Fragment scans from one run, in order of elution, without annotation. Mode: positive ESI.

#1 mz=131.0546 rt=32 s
strong (>30%): 103.0602 86.1031
medium (5-30%): 117.0520 105.0529 84.9657 131.0574 104.0632 122.0260 102.9788 115.0619 112.0105 108.0436
weak (<5%): 81.0003 97.0034

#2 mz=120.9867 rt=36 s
strong (>30%): 103.0615 97.0016 108.0469
medium (5-30%): 104.0112 118.0699 78.9935 98.0018 93.0748 105.0536 102.0492 99.0000

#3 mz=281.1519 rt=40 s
strong (>30%): 281.1541
medium (5-30%): 263.2404 235.1491 176.0724 278.9742 272.9214 279.0931 104.0560 153.1376 233.0997 137.0875 194.0143 247.2502 264.0836 275.9798 136.0797 152.0681 234.9272

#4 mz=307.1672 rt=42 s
strong (>30%): 307.1667
medium (5-30%): 261.1618 81.0797 112.9972 283.0380 219.1465 233.1296 255.0309 301.0453 160.0269 163.0073 152.9541 233.9536 254.0344 299.6831 300.8920 148.0633 216.9771

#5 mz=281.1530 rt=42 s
strong (>30%): 281.1521
medium (5-30%): 133.0694 236.1490 257.9909 189.0788 259.9402 95.0588 150.0626 223.2446 102.0610 270.8750 104.0578 135.0692 200.0086 264.9359 84.0535 152.0441 127.0290

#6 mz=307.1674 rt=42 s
strong (>30%): 307.1667
medium (5-30%): 261.1689 270.1577 303.9816 305.1788 163.1140 252.9424 176.0249
weak (<5%): 178.0420 202.9594 301.9717 196.9635 259.0144 246.0860 263.9109 206.0745 131.0897 209.0866

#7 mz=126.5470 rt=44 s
strong (>30%): 84.9672
medium (5-30%): 102.9781 120.9827 102.9655 102.9932
weak (<5%): 97.9951 100.0686 93.9639 82.0715 84.0516

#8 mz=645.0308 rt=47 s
strong (>30%): 643.0816 267.0638 572.9885 278.0302 142.0273 289.9806 466.9206 471.2111 557.9816 561.8832 574.5256 340.9793 451.1172 632.5648 242.9583 420.4484 421.0419 577.4650

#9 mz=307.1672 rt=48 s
strong (>30%): 307.1677
medium (5-30%): 261.1633 272.0508 189.9780 217.9688 101.9949 290.0608 199.9506 138.0075 301.0341 231.8804 266.0259 298.8471
weak (<5%): 181.0243 183.0178 173.9570 192.8424 220.9685

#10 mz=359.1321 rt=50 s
strong (>30%): 83.0928
medium (5-30%): 180.0733 198.0852
weak (<5%): 84.0942 338.0259 181.0802

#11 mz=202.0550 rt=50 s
strong (>30%): 122.0994 119.9769
medium (5-30%): 202.0549 140.1090 123.1029 97.0736 153.9408 140.9206
weak (<5%): 182.9663 154.9618 163.9452

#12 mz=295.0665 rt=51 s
strong (>30%): 272.0487 295.0665 290.0619
medium (5-30%): 171.9483 171.9621 254.0355 259.0459 190.0785 277.0540 278.0685 231.9705 173.9389 170.0775 235.1537 274.0598 273.0447 128.9871 244.1418

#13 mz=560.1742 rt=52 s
strong (>30%): 202.0541 220.0656
medium (5-30%): 122.0988 203.0633 381.1109 382.1112 204.0559 512.0791 347.0732
weak (<5%): 398.0798 455.1071 250.8822 270.9970 400.0761 416.0974 372.0945 398.1122 140.1112

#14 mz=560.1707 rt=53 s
strong (>30%): 202.0552 381.1130
medium (5-30%): 220.0651 122.0974 140.1112 382.1191 188.0727 83.0932 243.0829 383.1127 203.0538 398.1131 204.0586 416.1199
weak (<5%): 324.9002 378.1114 207.0029 205.1033

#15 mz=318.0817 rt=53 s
strong (>30%): 272.0503 295.0666 290.0627 254.0421 311.0358 313.0786 277.0522
medium (5-30%): 314.0778 135.9420 236.0248 218.0204 293.0225 192.0439 256.0408 209.0418 296.0726 312.0522 171.9659

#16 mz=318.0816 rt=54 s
strong (>30%): 295.0673 272.0511 254.0400
medium (5-30%): 236.0304 290.0584 313.0789 170.0314 172.0457 83.0934 135.9425 155.9793 294.0263 150.0643 259.2821 195.0633 211.0355 291.0322 294.9654

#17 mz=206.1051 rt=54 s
strong (>30%): 188.0749 146.0656
medium (5-30%): 144.0863 118.0717 189.0776 159.0961 170.0644 132.0866
weak (<5%): 143.0772 147.0673 142.0695 115.0607 130.0714

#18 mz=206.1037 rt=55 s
strong (>30%): 188.0747 146.0649
medium (5-30%): 118.0710 144.0854 189.0785 159.0960 132.0860
weak (<5%): 170.0649 147.0674 143.0785 130.0701 142.0710

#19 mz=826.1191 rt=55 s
strong (>30%): 622.0289
medium (5-30%): 205.1004 623.0360 188.0728 206.1071 477.9815
weak (<5%): 540.0052 205.0762 393.9827 686.5433 697.0882 455.9974 621.8922 433.9060 269.9369 357.0909 186.9562 644.0451

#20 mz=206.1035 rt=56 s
strong (>30%): 188.0749
medium (5-30%): 146.0655 189.0781 118.0712 144.0851 159.0967 132.0865
weak (<5%): 147.0688 143.0783 170.0639 117.0647

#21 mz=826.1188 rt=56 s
strong (>30%): 622.0297 188.0743
medium (5-30%): 205.1007 540.0020 623.0331
weak (<5%): 206.1040 146.0677 269.9442 130.0785 477.9827 625.0676 685.2818 351.9660 496.0021 558.0201 602.0490 588.0106 159.0966

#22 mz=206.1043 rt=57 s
strong (>30%): 188.0749 146.0651
medium (5-30%): 189.0779 144.0858 159.0969 118.0709
weak (<5%): 132.0862 143.0786 170.0648 147.0692 142.0707

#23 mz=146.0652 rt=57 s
strong (>30%): 146.0650 118.0708
medium (5-30%): 117.0662 122.0255 142.0354 132.0759
weak (<5%): 106.9718 91.0589

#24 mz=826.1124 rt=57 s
strong (>30%): 622.0283 205.1027
medium (5-30%): 188.0754 623.0393 540.0079 624.0245
weak (<5%): 159.0955 246.9308 206.0998 247.9375 203.0546 433.9031 501.2896 624.1644 789.0414 644.0142 657.0698 457.9872

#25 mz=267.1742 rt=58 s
strong (>30%): 267.1743 250.1479 137.0664 257.0366
medium (5-30%): 193.0239 179.0734 251.1548 239.0229 89.1144 206.0545 209.0208 186.9966 129.9668 179.0492 138.0691 196.0103 211.0296 146.0669

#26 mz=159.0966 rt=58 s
strong (>30%): 159.0963 125.0068
medium (5-30%): 132.0872 135.9514 143.0759 117.0654 95.0953 118.0673 114.0963 113.9711 141.9616
weak (<5%): 130.0727 131.9767 118.0901

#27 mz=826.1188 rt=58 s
strong (>30%): 622.0293 188.0739 205.1020
medium (5-30%): 623.0269 206.1025
weak (<5%): 146.0633 205.0566 393.9731 622.2090 621.9254 455.9877 539.9874 466.0309 248.9166 184.9706 206.0490 624.0292 667.8051

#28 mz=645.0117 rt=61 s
strong (>30%): 645.0123 493.9386 622.0197 536.3898 379.2904 587.4313 593.3304 467.8552 578.0052 609.0031 195.8966 435.0046 480.9544
medium (5-30%): 416.2806 613.2904 636.9521 643.1219 249.0688

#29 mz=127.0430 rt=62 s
strong (>30%): 84.9670 127.0430
medium (5-30%): 115.0322

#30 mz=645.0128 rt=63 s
strong (>30%): 443.7125 605.8078 296.9862 415.2094 442.4700 622.6902 502.8040 539.0585 279.0646 374.9061 379.1500 467.0159 507.5172 401.3699 331.2156 463.1024 549.4390 553.8936

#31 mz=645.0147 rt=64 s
strong (>30%): 645.0105 641.5111 555.9653 527.5383 237.0200 282.8527 519.9943 632.5256 518.0567 452.8421 473.9992 515.9329 586.4269 391.6612 342.8947 488.9932 183.1201 350.9077

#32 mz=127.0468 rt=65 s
strong (>30%): 127.0430 84.9665
medium (5-30%): 102.9765 85.9723 108.0572

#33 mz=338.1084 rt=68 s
strong (>30%): 338.1102 130.0718
medium (5-30%): 292.9517 278.9723 312.9429 131.0671 232.8891 212.9771 331.2077 143.1348 167.0184 267.0372 334.2601 280.9030 298.0688 222.8965 326.9102 332.2269

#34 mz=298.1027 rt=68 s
strong (>30%): 136.0676
medium (5-30%): 163.0477 137.0688 237.0143 298.0994 205.1913 248.9308 164.0434 180.0077 214.0007 89.0667 129.0975 202.9378
weak (<5%): 257.2482 177.0192 84.9673 275.2672 230.9360

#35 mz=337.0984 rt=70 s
strong (>30%): 277.9876 130.0807 205.0368 299.0772 202.0717 183.0770 272.9493 331.2075 332.2214 333.8675 281.0462 311.9584 124.9700 254.1180 103.0604 235.1073 335.3302 202.9290

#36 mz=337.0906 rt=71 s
strong (>30%): 335.2680 201.0774 247.1499 330.8939 206.9278 310.9818 146.0663 216.0295 130.0705 203.0351 312.9110 306.8683 277.1098 296.0494 331.2189 221.9348

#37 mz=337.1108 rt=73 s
strong (>30%): 130.0714 313.2140 259.9531 314.2132 193.0438 291.0739 320.0752 331.2216 230.0373 128.0765
medium (5-30%): 136.9969 110.0764 221.0773 236.9425 271.1194 294.9181 295.0100 317.2001

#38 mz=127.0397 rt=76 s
strong (>30%): 84.9666 102.9778
medium (5-30%): 99.0124 86.9622 97.0578 116.9690 124.9973

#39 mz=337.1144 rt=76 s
strong (>30%): 337.1095
medium (5-30%): 174.9097 171.8658 308.9719 149.0306 315.0510 101.0327 193.9440 86.1003 149.0122 157.1810 277.0302 224.9377
weak (<5%): 313.9987

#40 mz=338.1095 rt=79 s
strong (>30%): 338.1114 331.2248 315.8831 180.0453
medium (5-30%): 125.0300 318.9037 252.9367 297.1196 307.9424 99.0495 124.9544 177.0622 328.6812 301.8727 296.2032 244.8882 202.1596 308.9810

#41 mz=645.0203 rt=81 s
strong (>30%): 488.6645 481.0838 528.0644 472.1622 519.0217 532.4810 249.0232 285.0686 379.8954 497.7661 515.0749 520.7551 384.7958 462.2546 534.3655 622.9337 428.9068 501.8996

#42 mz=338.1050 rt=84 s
strong (>30%): 211.1115 269.9276 141.0020 298.9212 159.0047 192.9113 272.0497 273.8399 299.0247 331.2152 293.0427 289.1149 328.9535 336.2421 113.1414

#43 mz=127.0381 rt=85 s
strong (>30%): 84.9678
medium (5-30%): 102.9761 120.9868 100.9974 109.0369 110.0474 102.8653

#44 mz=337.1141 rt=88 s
strong (>30%): 311.9695 263.0281 206.1239 308.3729 312.9663 233.0372 268.9159 331.2234 277.3469 320.6560 272.9446 331.1884 132.1058 321.0957 334.8266 239.0191 296.0284 208.1050

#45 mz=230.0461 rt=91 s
strong (>30%): 230.0457
medium (5-30%): 116.9393 119.9654 126.0230 219.0522 172.9998 187.9627

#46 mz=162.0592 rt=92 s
strong (>30%): 162.0615 144.0508
medium (5-30%): 116.0549 112.1455 140.0359 134.0657 154.0245
weak (<5%): 134.0192 139.9882 144.0018 84.9657

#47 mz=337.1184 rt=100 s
strong (>30%): 130.0699 335.1701 282.0324 184.0352 217.9947
medium (5-30%): 276.9096 238.0058 198.9970 231.0205 324.2188 224.9456 250.9410 311.1529 188.0735 235.9125 238.0271 295.0370 253.9746

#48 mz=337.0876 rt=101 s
strong (>30%): 130.0685 325.9106 290.9507 248.9409 282.0327 331.1932 191.1211 259.0609 245.9247 265.9750
medium (5-30%): 314.1913 317.3944 294.9409 305.9734 319.0694 227.0031 298.9437 317.1516

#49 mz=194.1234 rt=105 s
strong (>30%): 194.1230
medium (5-30%): 135.0512 170.8984 132.0471 179.9683 105.0347 170.9624
weak (<5%): 135.0853 136.0521 179.0346 138.9795 89.0691 183.0405 133.0949 97.0358 152.9557 164.0436

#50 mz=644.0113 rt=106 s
strong (>30%): 644.0107
medium (5-30%): 390.7335 473.3478 247.0933 573.0644 189.0165 504.3493 204.0942 321.1241 546.8376 452.1291 579.3696 400.9017 428.9795 485.1210 516.5527 601.1068 625.6375

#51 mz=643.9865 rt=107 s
strong (>30%): 442.9454 518.6229 641.7255 494.7006 555.9727 340.2315 584.4304 486.4193 318.0227 376.1211 517.0183 413.3955 553.0089 431.0731 527.6689 528.1901 529.0472 333.9268

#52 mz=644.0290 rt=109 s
strong (>30%): 318.9442 373.8864 513.6211 415.4880 216.9743 356.9099 366.8233 497.4233 564.4164 552.5857 554.5912 566.0629 379.2279 434.4088 454.9845 564.8420 288.8418 461.0132

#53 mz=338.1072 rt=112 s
strong (>30%): 338.1100 247.1519 87.0439 202.9571 336.1906 256.9453 335.9916 146.0683 320.1679 176.0728 234.1465 331.2041
medium (5-30%): 248.1386 268.9381 130.0689 226.0562 268.0443 303.2980

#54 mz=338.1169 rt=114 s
strong (>30%): 130.0709 120.0834 219.1605 231.9499 243.9378 306.0944 266.9297 238.0529 257.0790 293.1289 234.0966 274.8924 298.7876 148.0504 328.0161 180.9677 320.1939
medium (5-30%): 233.1177

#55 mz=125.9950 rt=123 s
strong (>30%): 84.9670
medium (5-30%): 102.9787 106.9940 120.9824

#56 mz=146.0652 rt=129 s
strong (>30%): 146.0650
medium (5-30%): 128.0561 122.0253 129.0605 143.0227 91.0634
weak (<5%): 99.0514 79.0030 117.0035 128.0231 98.9985 124.0207 142.9714

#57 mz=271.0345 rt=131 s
strong (>30%): 156.0162 271.0348
medium (5-30%): 108.0507 92.0553 157.0192
weak (<5%): 116.0332 158.0140

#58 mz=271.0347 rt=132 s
strong (>30%): 156.0161 271.0343
medium (5-30%): 108.0504 92.0564 157.0180
weak (<5%): 116.0334 158.0111

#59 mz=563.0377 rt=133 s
strong (>30%): 293.0150
medium (5-30%): 271.0317 327.0009 462.5016 295.0169 345.0061 375.9361 311.0263 536.5286 155.0783 417.9941 480.6983 344.9706 296.0170 403.4400 502.0238 506.2382 270.9863

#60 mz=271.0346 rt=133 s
strong (>30%): 156.0162 271.0347
medium (5-30%): 108.0506 92.0569 157.0190
weak (<5%): 116.0330 158.0119

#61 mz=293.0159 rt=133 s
strong (>30%): 293.0173
medium (5-30%): 195.0161 250.9953 150.0361 177.0559 266.9931 257.9207 235.0301 278.9265 157.0198 203.0493 287.9702 172.0890 223.0276 132.0722 214.0705
weak (<5%): 118.0036 273.1028

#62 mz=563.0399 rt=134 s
strong (>30%): 293.0162
medium (5-30%): 294.0194 271.0323 345.0055 292.9737 295.0099
weak (<5%): 295.1120 437.9217 509.4638 480.2230 521.1121 293.1083 500.5265 510.8956 296.0067 156.0157 319.1988 345.9939

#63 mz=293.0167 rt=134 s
strong (>30%): 293.0182
medium (5-30%): 101.1127 271.0389 195.0349 241.0449 175.1195 176.0565 251.0289 283.0093 205.1228 84.0870 168.0555 184.0336 196.9752 229.9840 259.0322 252.9922 246.8841

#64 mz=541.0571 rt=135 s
strong (>30%): 271.0328 156.0162
medium (5-30%): 272.0391 273.0318 270.9925 456.1270 286.0819 373.9987
weak (<5%): 197.0793 388.9695 444.6934 482.5332 386.0190 345.0052 157.0288 177.0262 279.0618 480.0368

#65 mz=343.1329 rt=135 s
strong (>30%): 343.1302
medium (5-30%): 163.0785 331.2169 207.1048 238.0899
weak (<5%): 214.0289 285.8263 241.0667 243.9960 175.0044 282.1611 254.0204 257.0796 200.1099 203.9948 213.0623 313.9547 142.9458

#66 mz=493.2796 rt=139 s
strong (>30%): 493.2783
medium (5-30%): 393.2152 275.1826 324.9595 163.0456 263.0703 320.9015 441.2189 261.0186 311.9881 334.1831 349.2710 467.1842 86.9353 203.1164 229.2143 147.0478 420.3205

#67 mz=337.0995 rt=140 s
strong (>30%): 331.2121 274.7650 113.0063 196.9407 149.0203 205.0554 186.0845 201.0948 255.9416 302.9696 121.0843 217.0190 238.9348 288.9177 167.0278 252.9767 224.9439 287.1171

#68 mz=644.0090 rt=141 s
strong (>30%): 644.0084
medium (5-30%): 641.5077 527.9675 627.6669 500.6537 327.9539 494.2928 381.1077 431.7679 596.9379 470.4476 489.9321 427.5164 623.4261 130.0760 141.0790 472.8878 488.4315

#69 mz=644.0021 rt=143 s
strong (>30%): 644.0108
medium (5-30%): 641.0124 550.3197 483.7488 460.0447 571.1172 603.0764 384.9174 499.9586 515.7878 521.2205 542.2563 561.2289 543.6273 139.0788 436.9669 514.3209 455.4272

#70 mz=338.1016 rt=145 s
strong (>30%): 306.9496 132.1064 262.0432 320.1445 121.0781 257.1334 291.1880 99.0514 139.0268 156.9340 206.9433 195.9764 315.2297 177.0073 267.0646 209.0499 242.1198 297.9265

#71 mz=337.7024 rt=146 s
strong (>30%): 217.9996 334.7006 166.9111 264.9478 304.1105 310.9216 84.0879 105.0377 223.1612 136.0089 203.1107 215.0949 260.9273 271.0455 249.1045 122.0751 318.2031 136.0630

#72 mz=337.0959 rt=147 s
strong (>30%): 267.1259 331.2213 258.9651 271.9547 231.1089 276.8898 281.9655 296.2082 217.1072 304.0014 86.1051 243.9861 132.1075 205.0114 205.1012 232.9857 273.0261 294.9909

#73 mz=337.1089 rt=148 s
strong (>30%): 337.1057
medium (5-30%): 266.0760 278.9449 129.0990 205.1001 213.0361 175.1447 84.9652 128.1207 219.0695 257.8271 138.0914 176.9507 228.9871 328.3668 172.0343 275.9748 318.1989

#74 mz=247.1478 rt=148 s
strong (>30%): 247.1511 155.1241 129.1438 229.2085 119.0553 210.1054 146.0428 209.0979
medium (5-30%): 239.1337 84.0928 98.1023 238.1570 120.0579 221.0946 203.0924 156.1219 201.1164 238.0344

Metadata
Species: Homo sapiens
MS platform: impact
Study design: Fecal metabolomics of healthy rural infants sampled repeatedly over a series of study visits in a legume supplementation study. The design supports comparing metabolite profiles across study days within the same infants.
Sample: extract: ethanol-water (9:1); method: C18 reverse phase, ESI positive, Maxis Impact HD; material: feces; clinical group: healthy; time: day 0
Project: Malawi Legume Study
